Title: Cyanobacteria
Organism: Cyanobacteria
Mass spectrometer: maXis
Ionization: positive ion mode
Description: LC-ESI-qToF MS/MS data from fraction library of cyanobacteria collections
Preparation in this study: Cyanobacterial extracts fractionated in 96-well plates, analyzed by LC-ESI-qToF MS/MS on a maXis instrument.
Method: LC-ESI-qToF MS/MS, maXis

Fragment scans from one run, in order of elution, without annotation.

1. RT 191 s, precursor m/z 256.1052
major [>20%]	229.132	242.107	241.100	213.067	186.116	196.954	130.940	230.136	229.099	181.065	194.993	184.963	158.088	169.092	101.061	152.050	229.073	184.117	173.084	209.075	213.105	218.193	240.198	254.178	178.946	228.952	174.138	197.947	228.082	107.049	132.078	160.079	185.125	197.985	135.957	175.106

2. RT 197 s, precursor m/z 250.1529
major [>20%]	231.125	248.199	147.044	209.066	105.069	170.915	222.034	177.163	248.132	119.079	172.145	220.111	222.990	123.097	147.116	209.121	175.949	109.101	180.182	203.076	208.164	220.090	170.977	171.133	232.140	233.119	157.097	168.067	231.183	152.121	242.062	112.968	131.051	191.100	211.916

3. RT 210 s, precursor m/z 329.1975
major [>20%]	327.221	147.122	170.947	327.147	175.074	229.200	122.073	154.086	159.969	286.315	167.040	125.064	267.209	209.127	215.106	259.144	309.230	160.950	327.188

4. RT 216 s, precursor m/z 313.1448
major [>20%]	276.938	235.125	209.147	273.100	150.909	161.005	179.103	255.171	197.114	240.150	274.150	281.884	221.022	109.116	295.185	91.055	155.101	265.099	297.203	133.062	263.242	278.184	311.226	247.095	293.246	238.177	255.114	258.152	149.130	163.110	172.948	219.088	271.255	310.134	311.260	249.158

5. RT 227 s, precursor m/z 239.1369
major [>20%]	162.973	180.985
moderate [5-20%]	234.960	191.106	108.092	131.001	166.996	206.997	207.106	203.073	218.977	116.969	179.964	195.177	205.192	107.082	134.955	222.121	111.043	123.091	148.969	177.166

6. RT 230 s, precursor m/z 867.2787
major [>20%]	453.166
moderate [5-20%]	454.171	437.189	455.162	671.691	802.874	456.865	662.286	210.109	727.620	460.278	684.684	327.205	535.693	428.921	438.192	146.105	456.240	451.267	576.247	420.914	560.803	765.747	786.605	724.954	355.157	724.906

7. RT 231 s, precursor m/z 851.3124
major [>20%]	437.192	438.197
moderate [5-20%]	439.205
minor [<5%]	437.264	435.205	311.934	226.949	239.151	437.391	453.165	769.735	437.313	723.445	240.918	808.000	733.198	422.901	440.186	282.917	345.392	452.329	715.347	434.269	513.777	773.234	848.494	258.072	802.739	274.848	302.149	448.954	648.242	121.099	315.158	335.172	435.284

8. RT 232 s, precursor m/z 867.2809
major [>20%]	453.166	455.163	454.169
moderate [5-20%]	437.189	456.171
minor [<5%]	258.085	321.717	453.035	457.823	457.252	324.142	226.951	267.833	439.196	339.144	454.389	600.830	594.772	746.867	347.214	481.162	261.141	269.954	293.989	438.191	457.069	665.004	714.757	451.838	673.271	312.954	451.162	642.721	752.692

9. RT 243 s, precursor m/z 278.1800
major [>20%]	170.032	158.047	220.933	206.894	162.971	121.099	159.989	174.012	179.964	233.188	276.233	234.966	236.944	105.068	180.980	205.080	163.006	236.059	227.054	103.058	276.200	240.029

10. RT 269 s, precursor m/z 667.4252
major [>20%]	345.239	346.242
moderate [5-20%]	589.094
minor [<5%]	256.067	291.179	270.968	344.149	367.133	375.176	341.261	561.795	226.944	341.066	664.425	572.834	307.146	348.254	665.336	348.404	502.559	515.101	455.855	665.073	347.241

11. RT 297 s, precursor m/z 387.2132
major [>20%]	327.229	309.204
moderate [5-20%]	310.208	173.099	328.233	329.238	368.270	232.072	385.233	385.272	154.986	325.175	136.973	240.984	328.313	221.115	263.075	193.104	345.257	226.019	246.902	147.082	247.040	309.949	149.089	261.989	129.067	371.285	369.259	307.157	331.192

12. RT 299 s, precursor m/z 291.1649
major [>20%]	273.217	160.133	87.049	191.135	174.098	276.211	289.186	215.076	141.068	121.104	147.109	158.113	269.221	214.956	143.174	199.003	201.083	143.084	201.860	248.973	174.894	223.040	251.132	123.117	231.204	274.220	136.973	215.146

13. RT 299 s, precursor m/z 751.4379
major [>20%]	327.230	387.249	328.233
moderate [5-20%]	388.254	126.060	227.142	162.010
minor [<5%]	436.947	469.824	732.250	226.947	465.233	501.315	552.166	566.924	658.825	468.079	391.748	392.174	445.248	472.848	635.959	639.381	211.061	355.257	383.271	700.275	371.097	434.277	701.966	337.035	345.253	346.245	348.151	389.255

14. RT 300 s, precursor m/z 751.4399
major [>20%]	327.228	387.250	328.231	388.251
moderate [5-20%]	329.236	389.256
minor [<5%]	226.953	275.110	594.064	432.209	389.306	407.276	369.243	187.074	657.155	463.046	201.834	361.174	700.312	327.793	486.815	596.419	619.163	354.248	46.951	749.278	387.933	683.888	345.241

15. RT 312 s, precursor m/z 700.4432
major [>20%]	336.250
moderate [5-20%]	337.255	387.248	327.234	180.096	338.253	165.108	560.866
minor [<5%]	269.221	388.247	177.123	369.206	476.344	332.948	585.083	205.102	219.977	291.054	437.268	150.085	334.239	337.108	618.095	220.125	235.148	283.113	339.196	226.944	239.187	318.237	335.247	339.249	515.106	158.963	282.909	313.244

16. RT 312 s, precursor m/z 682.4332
major [>20%]	318.240
moderate [5-20%]	319.242	387.251	320.244	327.909
minor [<5%]	413.267	320.083	219.090	361.174	228.181	392.896	497.793	431.102	441.122	320.108	257.199	327.232	419.113	616.943	604.291	390.262	569.178	213.029	582.871

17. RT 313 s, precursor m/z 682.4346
major [>20%]	318.239	320.251	319.244
moderate [5-20%]	193.071	578.368	388.255	443.402	346.916	387.265	556.670	374.205	451.827	603.468	607.234
minor [<5%]	214.921	421.197	319.182	679.467	625.330	369.248	373.032	376.252	165.111	229.002	311.198	336.239	614.286	345.113	321.266	318.327

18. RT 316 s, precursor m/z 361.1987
major [>20%]	315.167	284.347	248.971	242.015	118.922	168.964	216.046	359.218	46.016	285.190	359.260	298.895	288.121	212.986	260.175	199.147	213.157	359.171	264.922	219.090	219.028	281.111	158.963	220.935	300.914	303.245	183.076	238.975	286.308	322.069	359.136

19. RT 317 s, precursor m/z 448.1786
major [>20%]	250.177	221.036	251.183
moderate [5-20%]	223.030	252.181	128.952	321.166	271.053	390.887	185.057	317.202	387.232	336.250	381.085	391.887	445.244	316.844	132.985	222.035	388.055
minor [<5%]	224.046	321.098	429.888	323.864

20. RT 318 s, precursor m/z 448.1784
major [>20%]	250.177	221.034	251.180
moderate [5-20%]	223.033	222.035	252.188
minor [<5%]	334.683	107.967	201.086	155.182	264.206	224.043	318.234	334.865	211.064	219.986	241.040	409.231	140.921	350.659	249.961	331.914	221.098	240.099	241.900	294.968	315.188	368.858	389.205	214.003	342.884	166.074	227.094	206.035	275.055	336.261

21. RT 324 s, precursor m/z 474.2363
major [>20%]	414.260	206.114	398.224	336.259
moderate [5-20%]	380.208	230.158	256.085	121.100	250.178	378.189	210.186	256.131	272.158	380.887	337.251	372.882	128.070	237.108	472.261	163.115	170.044	256.902	294.169	311.026	448.164	202.956	472.218	336.980	471.172	210.080	251.171	414.206	417.266	472.300	291.111	398.935

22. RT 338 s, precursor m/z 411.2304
major [>20%]	281.135	409.291
moderate [5-20%]	409.214	282.139	140.065
minor [<5%]	225.072	352.287	321.880	231.134	156.036	379.225	300.911	313.185	334.930	408.190	222.152	378.216	185.149	371.160	373.201	230.931	341.243	333.174	376.164	178.048	272.165	144.102	299.676	335.196	353.267	342.866	355.104	174.080	187.027	255.119	331.161

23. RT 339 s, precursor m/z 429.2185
major [>20%]	369.241	370.241	371.244
moderate [5-20%]	415.245	361.931	388.253	173.096	378.278	363.170	306.916	175.071	226.952	282.912	220.935	243.897	365.137	135.114	216.175	129.051	115.074	229.147	149.090	197.046	325.111	149.131	153.128	133.052	216.977	225.125	260.114	353.216	225.073	355.133	269.221	129.984	156.098

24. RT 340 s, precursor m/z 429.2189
major [>20%]	369.240	225.069
moderate [5-20%]	370.241	226.947	107.965	387.271	353.160	372.717	360.320	179.109	248.977	323.212	315.170	217.124	400.275	185.201	369.282	323.925	415.235	159.073	189.085	372.260	227.181

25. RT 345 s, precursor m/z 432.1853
major [>20%]	157.111	315.898	316.033	226.956	261.017	417.282	348.742	429.216	296.957	324.179	315.290	212.872	306.877	309.161	135.114	271.171	179.037	185.052	379.211	133.091	228.951	255.876	284.072	291.169	304.237	381.221	389.141	355.150	396.248	314.136	366.957	375.168

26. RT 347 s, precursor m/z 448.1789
major [>20%]	448.224

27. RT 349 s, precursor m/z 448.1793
major [>20%]	414.261

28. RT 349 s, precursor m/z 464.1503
major [>20%]	133.102	324.241	252.905	393.212	334.173	265.146	283.157	297.173	387.256	139.078	251.177	162.051	389.017	395.290	278.904	385.289	156.038

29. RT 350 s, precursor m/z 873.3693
major [>20%]	448.222	450.218	449.224
moderate [5-20%]	451.221
minor [<5%]	448.079

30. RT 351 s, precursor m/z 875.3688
major [>20%]	448.222	449.223	450.222
moderate [5-20%]	451.224	158.016	741.235	380.662	434.423	735.659	215.062	731.649	814.722	731.046	391.092	415.171	242.086	279.126	341.169	414.255	417.160	452.216	813.729	515.228	353.224	602.165	744.989	834.754	321.056	448.868	778.746
